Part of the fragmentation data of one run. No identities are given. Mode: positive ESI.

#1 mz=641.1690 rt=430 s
632.833:6 631.332:7 608.307:6 594.439:9 591.779:12 587.815:8 583.846:6 561.227:6 511.097:6 494.177:13 493.182:15 493.159:30 469.096:6 454.120:6 436.134:7 436.113:9 436.097:6 435.136:52 435.115:100 435.101:31 404.229:6 395.084:7 395.065:6 317.184:8 288.104:6 287.100:31 269.109:17 269.095:11 249.160:6 247.106:6 229.072:12 229.055:6 207.066:16 171.072:20 149.024:7 117.074:7

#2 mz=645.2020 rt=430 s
627.377:3 621.219:4 615.312:3 600.338:4 569.162:3 504.287:4 471.168:7 424.196:3 421.169:4 421.151:4 414.130:5 413.125:20 407.850:3 395.117:5 363.106:5 313.239:3 311.233:4 277.067:3 266.109:4 265.107:17 248.101:3 247.104:21 247.093:16 208.066:7 207.078:29 207.067:100 189.055:3 187.110:4 173.084:4 157.044:3 149.029:12 149.022:9 133.091:10 121.034:5 120.087:5 117.092:3

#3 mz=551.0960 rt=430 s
455.266:14 453.127:57 453.107:24 435.097:25 425.226:14 413.149:24 413.134:18 413.115:18 403.101:100 385.100:20 363.114:58 229.045:49 209.125:14 207.064:40 204.111:28 204.102:21 188.114:17 179.032:16 166.086:19 144.077:47 138.062:19 133.095:21 133.082:22 131.069:19 121.065:95 119.059:15 99.047:15 89.063:25

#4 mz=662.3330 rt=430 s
645.249:20 645.228:9 645.195:7 639.826:6 625.719:5 622.263:7 602.824:6 590.329:5 533.779:8 433.734:5 421.157:9 413.139:5 413.120:10 408.259:5 399.175:5 381.941:10 335.119:10 277.076:12 265.107:71 247.092:9 233.190:8 233.178:10 233.040:6 221.144:5 215.091:7 207.066:100 177.110:12 175.136:12 166.088:6 162.071:6 149.031:8 149.022:10 133.088:5 117.094:28 112.113:8 107.089:6

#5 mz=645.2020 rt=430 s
627.301:3 627.273:4 604.251:2 600.217:3 596.305:3 589.576:5 570.180:4 570.159:2 561.296:3 497.223:2 490.818:4 471.160:5 471.082:2 439.157:4 413.120:7 389.208:3 363.109:3 355.080:8 354.204:4 335.111:3 305.155:2 305.067:3 297.037:2 278.077:3 277.078:6 277.063:3 265.108:25 247.106:9 247.096:28 208.071:12 207.067:100 189.061:6 157.041:2 150.033:5 149.023:26 95.094:3

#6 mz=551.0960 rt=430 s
533.271:26 453.120:27 413.115:18 403.107:51 403.089:19 395.080:19 363.124:24 363.104:16 248.126:17 229.059:15 229.047:50 226.119:41 209.121:29 207.064:19 204.101:26 188.101:17 182.095:15 177.114:46 166.090:15 165.096:15 165.090:32 149.021:23 144.077:91 133.087:100 121.065:98 89.059:80

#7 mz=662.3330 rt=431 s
654.858:7 646.225:8 645.304:6 645.235:10 645.211:15 644.376:14 641.234:10 633.862:14 633.344:12 618.336:6 587.163:8 557.376:8 542.281:5 531.327:11 496.222:7 442.281:6 413.133:9 413.113:6 390.237:7 355.184:7 342.360:9 277.066:6 265.108:100 247.103:6 239.133:7 217.069:6 207.071:57 207.061:39 194.098:8 158.109:11 157.108:6 149.023:17 133.082:6 121.025:6 117.090:16 89.057:11

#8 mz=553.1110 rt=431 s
454.130:2 454.110:1 453.118:8 436.107:3 435.107:15 413.122:10 396.081:3 396.065:1 395.096:2 395.074:14 388.111:1 387.104:1 365.131:1 355.082:3 297.047:1 230.058:4 230.048:4 229.047:100 208.069:2 207.066:28 189.058:1 181.050:2 171.007:4 149.025:9 133.094:1 133.086:2 121.061:1

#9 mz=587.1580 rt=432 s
587.163:6 571.256:4 570.757:4 565.795:4 554.296:13 453.163:6 453.136:4 414.134:5 413.137:22 413.120:17 355.080:25 354.007:4 339.090:5 335.113:4 328.198:5 306.125:4 297.042:7 280.155:3 278.076:4 277.076:6 272.195:4 265.103:4 251.138:5 247.105:4 247.093:8 216.099:4 214.257:3 208.081:11 208.064:9 207.067:100 189.066:12 189.057:11 157.055:20 157.047:15 150.025:4 149.024:33

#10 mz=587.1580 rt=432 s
569.195:7 559.738:4 554.809:6 554.282:4 546.243:5 538.295:6 453.162:9 418.219:6 414.122:14 413.127:63 395.119:4 356.086:10 356.073:4 355.088:34 341.258:6 337.075:5 305.077:4 297.044:9 277.075:19 247.095:8 247.028:5 216.111:6 208.078:11 208.064:4 207.065:100 189.063:4 189.052:8 175.062:5 171.048:7 157.053:16 157.045:5 149.029:23 149.022:28 149.016:8 129.061:5 89.062:5

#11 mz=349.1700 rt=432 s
344.168:40 332.130:100 322.269:42 308.253:29 306.200:30 304.268:33 303.206:28 293.095:34 289.173:29 277.104:53 271.117:29 267.207:30 262.078:66 261.178:28 257.159:42 252.137:86 250.142:45 237.067:31 233.162:28 220.121:83 217.968:28 211.095:33 198.082:28 183.080:37 166.168:28 159.120:52 159.052:37 149.099:33 137.104:29 135.121:50 134.030:28 131.067:35 114.063:36 113.065:74 99.081:28 93.069:28

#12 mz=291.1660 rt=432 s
274.205:28 263.174:20 247.157:24 246.227:47 241.086:20 220.144:39 197.124:22 192.110:28 181.102:20 176.080:34 175.117:78 175.077:24 163.109:20 161.054:29 157.104:28 148.117:29 147.118:63 145.065:30 143.057:42 131.087:67 121.103:42 119.091:100 107.091:28 107.086:87 105.078:20 105.067:54 97.064:27 97.003:19 93.071:85 93.066:22 91.055:93 81.079:27 79.055:42 77.040:24 69.070:49 67.058:31

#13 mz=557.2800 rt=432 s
548.789:46 540.411:35 528.267:49 517.065:34 513.270:40 496.298:29 457.200:41 440.241:27 419.203:38 401.684:34 396.229:100 385.152:36 375.287:24 372.160:38 366.760:30 324.143:34 307.214:25 283.174:66 265.117:42 265.102:63 263.132:50 235.088:33 233.179:43 207.066:61 199.106:29 191.035:28 89.066:29

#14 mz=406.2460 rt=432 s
394.239:8 389.168:10 379.259:8 366.193:19 366.172:8 365.188:17 365.162:31 365.150:18 337.165:8 324.197:14 302.072:10 281.204:14 281.186:72 280.178:10 280.164:9 279.178:100 279.168:44 276.195:11 271.049:10 264.157:11 263.185:7 236.117:8 233.127:7 229.057:8 229.046:10 223.109:8 221.099:8 211.114:13 211.076:8 207.075:9 204.185:12 198.107:13 183.081:7 174.094:6 161.070:13 149.021:10

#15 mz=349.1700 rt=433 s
331.155:51 322.087:48 267.130:38 263.139:49 249.148:41 247.101:41 245.129:38 244.101:43 243.118:39 238.092:41 236.138:72 235.185:71 230.112:39 226.098:36 222.991:49 210.076:38 207.102:100 204.978:39 194.088:39 193.090:35 189.113:33 183.087:77 175.113:49 175.005:32 166.975:38 163.082:59 162.145:42 161.141:86 119.088:51 113.059:36 109.097:42 98.096:39 98.050:83 93.070:32 92.059:59 69.070:35

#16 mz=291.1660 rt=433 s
274.225:23 263.168:17 256.175:26 255.181:26 251.108:27 249.153:22 245.121:44 209.094:80 207.091:16 206.086:18 203.135:20 203.112:17 188.128:18 172.117:24 169.106:20 169.090:20 158.043:16 147.115:24 146.107:16 145.103:35 135.085:42 131.091:29 131.085:46 122.947:16 119.082:25 117.071:41 109.066:22 109.031:19 107.082:33 106.046:40 105.066:24 95.093:27 93.075:46 93.066:24 91.055:25 79.054:100

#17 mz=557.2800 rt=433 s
548.807:50 548.786:49 540.280:70 529.273:36 528.776:27 528.264:100 522.282:27 520.302:27 497.347:28 492.393:45 464.250:33 434.157:43 425.132:42 421.154:33 409.219:38 403.121:77 392.294:31 385.339:31 385.082:51 286.145:30 285.002:34 282.291:33 277.219:31 263.129:39 246.128:37 237.074:42 229.052:68 207.066:78 183.111:26 133.093:81 89.068:30

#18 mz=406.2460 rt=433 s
406.241:11 388.258:10 388.218:16 366.167:7 365.153:17 363.192:14 348.218:15 325.204:8 323.130:8 321.217:13 321.157:17 321.130:8 308.181:10 306.214:11 293.143:9 284.256:8 281.203:15 281.188:10 280.190:9 280.178:14 279.176:100 261.114:9 244.212:7 211.137:8 211.108:15 201.140:8 198.104:8 195.120:8 193.086:15 181.088:8 171.116:9 156.982:8 152.112:9 149.026:29 145.111:12 130.052:7

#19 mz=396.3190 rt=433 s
364.184:2 356.221:2 356.189:2 355.187:4 344.272:2 320.187:2 314.266:2 297.135:1 283.251:5 282.246:16 282.236:10 269.229:2 267.102:2 254.113:2 235.100:2 229.014:2 226.116:1 220.104:1 210.182:2 201.088:2 195.125:2 189.092:1 183.200:5 183.190:3 183.162:2 182.190:100 182.152:2 182.145:2 173.098:1 169.176:2 161.107:2 129.105:2 123.116:2 114.060:1 100.112:8 88.119:3

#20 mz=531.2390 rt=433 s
522.826:14 514.265:13 495.284:8 476.260:9 470.273:8 468.679:12 449.202:10 444.270:9 432.845:13 432.211:8 413.122:30 411.327:9 401.151:10 376.257:9 372.885:9 355.068:13 331.180:9 323.260:21 307.153:17 297.038:22 278.108:10 265.113:12 265.096:10 251.014:18 247.100:18 221.090:8 219.072:11 211.006:12 207.068:100 189.055:11 159.070:24 150.036:8 149.027:29 112.114:10

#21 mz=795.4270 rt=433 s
795.437:100 786.299:1 784.680:1 778.384:1 777.401:1 761.273:1 750.387:1 750.354:1 750.337:1 745.324:1 703.333:1 698.161:1 665.326:1 665.111:1 644.292:1 628.039:1 619.217:1 593.671:1 565.312:1 562.655:1 529.160:1 487.183:1 486.047:1 483.255:1 421.159:1 417.044:1 415.781:1 393.187:1 321.104:1 278.177:1 236.160:2 225.124:1 214.128:1 177.062:1 168.110:1 145.025:1

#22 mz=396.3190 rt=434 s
355.181:4 324.302:4 321.201:3 315.246:3 302.140:4 293.158:6 283.264:4 282.244:77 278.243:3 262.143:11 260.088:5 259.179:4 254.116:7 229.193:6 219.179:7 211.107:4 207.067:4 200.170:4 189.167:7 183.192:5 182.192:100 182.155:8 182.076:6 177.173:5 167.112:5 149.100:5 149.028:3 147.122:4 137.138:5 137.008:6 112.117:5 105.070:5 100.116:5 100.112:10 95.049:4 94.078:5

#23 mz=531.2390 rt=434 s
519.214:17 514.333:19 513.326:37 513.290:19 511.205:20 503.273:23 495.355:30 492.339:20 491.293:23 473.180:21 466.211:17 458.194:25 457.229:17 456.307:21 426.173:23 413.119:79 410.247:25 384.261:19 355.080:77 345.147:18 340.201:16 336.186:18 324.160:22 317.096:21 307.147:18 305.107:34 297.228:37 249.117:21 247.110:25 207.066:100 205.173:43 178.063:37 177.116:19 173.079:16 152.058:17 98.064:16

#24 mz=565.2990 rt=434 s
547.266:16 520.044:14 519.245:16 497.292:17 435.214:22 424.135:13 413.208:13 381.308:12 378.136:21 362.288:12 310.185:12 305.116:14 269.089:20 265.108:34 235.149:16 226.111:16 219.126:17 209.120:16 207.062:21 166.079:17 165.093:15 144.076:21 140.073:12 134.098:12 134.092:13 133.087:27 122.064:24 121.066:100 93.066:28 89.059:17

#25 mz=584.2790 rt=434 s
567.296:70 559.256:100 543.156:61 491.231:70 457.262:77 441.290:53 420.210:55 418.226:59 409.194:65 403.682:53 397.045:80 384.068:65 372.217:86 371.089:55 369.218:58 332.703:82 321.253:53 312.132:95 279.147:71 273.089:58 229.057:61 210.156:68 207.063:62 205.991:95 169.144:55 165.092:52 156.145:53

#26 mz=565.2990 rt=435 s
530.272:40 524.303:33 524.272:35 508.201:36 485.344:38 484.266:41 415.259:36 411.923:43 393.668:62 247.111:51 221.141:45 210.127:43 208.073:36 207.065:59 177.117:41 173.089:36 165.094:74 147.080:38 144.077:99 133.092:100 133.083:40 131.073:37 121.064:61 100.078:41 89.064:45

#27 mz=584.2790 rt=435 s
575.780:40 566.248:36 554.267:100 551.303:27 544.134:31 540.275:52 536.105:39 513.925:54 512.324:23 487.252:48 474.274:35 455.186:27 427.246:56 403.299:34 376.162:28 369.174:35 360.171:26 355.180:25 337.179:34 294.130:25 288.167:47 256.180:26 226.082:25 217.164:45 207.063:48 173.124:26 115.078:26 89.060:53

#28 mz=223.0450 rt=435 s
208.104:5 208.092:7 204.093:4 195.083:10 181.102:8 179.083:22 178.081:52 177.072:8 167.088:35 166.084:10 165.077:7 158.102:4 157.105:20 153.135:5 153.069:23 152.063:7 143.038:8 140.052:5 139.099:5 135.086:4 133.065:4 129.037:10 129.031:11 121.099:6 121.067:5 121.031:100 107.054:4 105.076:6 105.069:5 103.063:12 103.055:25 93.979:10 82.033:5 79.054:4 77.041:11 69.018:5

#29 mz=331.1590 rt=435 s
313.188:47 301.177:77 287.203:65 284.175:42 283.180:40 257.193:65 252.080:50 249.093:42 244.093:39 230.080:66 229.124:56 229.111:40 227.113:39 221.094:39 215.112:60 214.104:39 207.026:40 204.175:66 183.174:44 169.108:84 163.125:84 161.097:45 159.118:56 149.096:65 145.103:39 145.066:39 143.050:58 136.072:69 130.166:89 126.024:56 123.123:100 114.093:42 106.079:58 91.056:65 79.056:39 71.055:63

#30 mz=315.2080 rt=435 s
315.206:7 255.139:5 251.186:5 234.168:6 233.179:13 233.166:100 233.139:8 233.015:4 229.113:5 223.139:4 223.116:5 218.139:5 216.064:6 211.112:7 193.108:5 191.103:5 187.224:4 173.063:30 157.111:6 155.082:5 153.075:8 151.087:29 150.092:4 146.070:4 146.062:5 145.107:9 145.075:8 145.062:18 143.051:6 132.096:4 131.057:14 131.049:11 124.079:9 121.104:5 97.110:6 82.070:4

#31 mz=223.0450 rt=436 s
208.136:13 205.181:8 195.088:16 192.098:6 180.099:6 179.095:8 179.078:11 178.086:12 178.074:41 177.068:6 167.095:8 167.083:32 166.081:18 157.104:8 152.064:22 147.080:7 145.104:9 140.067:6 137.095:7 135.122:6 129.039:62 129.026:15 122.034:7 121.030:100 103.055:36 97.970:42 96.974:6 94.082:8 94.034:7 91.066:8 91.016:6 79.058:6 77.049:18 77.042:19 72.943:6 69.070:6

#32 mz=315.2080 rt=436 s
301.188:8 298.157:9 275.176:7 265.163:7 234.201:11 233.167:100 229.048:6 226.100:7 221.104:7 217.062:6 216.072:17 213.130:10 212.116:8 212.052:5 200.077:7 188.078:7 174.135:7 173.140:6 173.063:6 169.067:7 164.065:10 162.906:5 161.093:10 151.083:20 148.042:6 146.064:20 146.058:8 145.105:8 145.074:7 145.065:46 135.119:8 135.089:12 131.051:21 124.080:6 107.097:6 93.066:5

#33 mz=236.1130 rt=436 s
234.240:3 222.122:4 221.122:100 220.120:17 220.111:11 216.875:4 209.113:5 208.118:3 206.104:6 205.088:6 204.081:2 195.118:4 193.104:2 192.139:5 181.098:3 175.058:2 167.094:4 165.092:4 162.089:3 159.082:3 155.077:2 154.083:4 148.036:2 137.098:2 133.107:3 131.086:5 129.072:4 129.067:4 123.079:6 122.951:2 113.942:2 105.070:4 91.054:2 91.048:3 81.075:3 67.054:3

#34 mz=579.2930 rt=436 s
571.307:56 570.372:64 570.306:57 557.291:47 550.189:43 536.330:41 485.338:67 473.260:74 441.125:67 438.672:64 427.208:47 418.183:44 413.113:57 403.485:96 386.925:47 306.222:56 306.013:54 294.200:49 275.112:47 269.196:63 265.113:90 257.168:97 237.203:77 227.106:100 207.076:86 207.055:47 191.114:70 181.125:51 171.116:60 153.097:47 147.076:43 133.089:96 117.079:51

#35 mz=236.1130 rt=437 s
222.122:34 222.104:12 221.130:62 221.118:100 220.118:35 218.155:5 215.069:5 206.207:8 205.110:5 192.108:5 191.160:5 181.080:8 180.087:9 179.083:5 173.102:17 166.123:6 162.109:8 157.106:9 156.095:6 152.984:5 150.075:7 148.080:6 147.113:5 143.093:5 141.081:13 136.097:6 134.108:8 121.103:9 121.089:5 119.078:5 117.071:5 116.066:10 106.077:6 92.974:5 92.055:9 91.059:5

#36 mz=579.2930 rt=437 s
576.339:37 570.810:45 570.289:45 550.283:56 534.144:37 533.148:38 531.384:44 520.282:54 517.223:23 504.268:100 496.531:52 479.250:27 474.275:26 432.233:27 395.189:46 395.100:24 362.173:28 355.083:26 275.222:24 266.123:40 266.108:23 247.106:51 235.070:31 229.050:47 208.076:41 178.120:25 133.084:34 127.079:29 125.102:27 112.112:51 99.046:26 83.092:32

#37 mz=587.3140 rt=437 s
587.322:100 569.315:23 552.335:51 546.314:22 467.240:28 403.198:25 335.243:33 305.166:34 305.138:24 304.168:41 285.128:30 265.111:29 255.168:24 248.126:24 243.126:28 210.128:28 207.061:23 204.172:22 204.108:27 175.103:37 167.036:22 166.087:30 148.090:22 147.083:47 144.073:22 133.096:39 133.086:58 121.061:36 89.063:32

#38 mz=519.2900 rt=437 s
501.314:18 501.261:15 462.173:15 462.159:19 461.159:16 448.323:31 448.290:13 447.309:35 447.289:100 424.253:11 419.226:18 419.206:12 410.245:22 405.218:22 359.138:11 345.136:12 327.133:21 296.130:18 295.115:53 294.331:15 281.159:17 279.141:15 274.119:11 249.163:18 247.103:12 238.230:17 231.102:24 228.179:14 221.165:14 213.131:12 207.070:19 203.069:15 149.022:17 144.074:12 142.069:13 112.961:12

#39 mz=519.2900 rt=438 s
502.353:8 501.289:15 485.248:11 461.146:17 448.295:10 447.296:100 445.717:7 430.332:8 423.948:9 420.200:7 372.204:7 345.128:8 337.144:10 333.261:8 326.221:7 315.207:7 301.223:7 295.113:15 269.143:10 265.117:10 265.100:12 259.148:12 251.077:10 242.288:13 238.224:11 238.214:12 233.126:6 229.170:10 229.046:7 215.058:26 207.061:12 194.190:6 191.085:6 177.101:9 149.016:13 99.087:6

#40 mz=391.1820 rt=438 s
384.840:25 374.323:25 374.210:40 373.202:47 351.172:86 351.157:79 350.182:22 347.270:25 345.197:23 333.207:48 313.078:29 309.193:33 304.141:30 304.122:38 295.156:22 292.195:29 285.093:50 281.159:24 276.080:30 265.118:26 264.095:100 250.179:29 235.077:34 233.116:25 217.060:20 210.047:28 197.068:25 191.084:34 185.065:29 172.158:36 165.136:31 149.030:57 111.045:27 108.062:23 93.074:23 79.059:25

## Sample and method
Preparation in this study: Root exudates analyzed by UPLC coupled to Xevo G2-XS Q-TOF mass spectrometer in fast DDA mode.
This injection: run type: pooled QC
Dataset: CoverCrop RootExudates LCMS/MS DDA
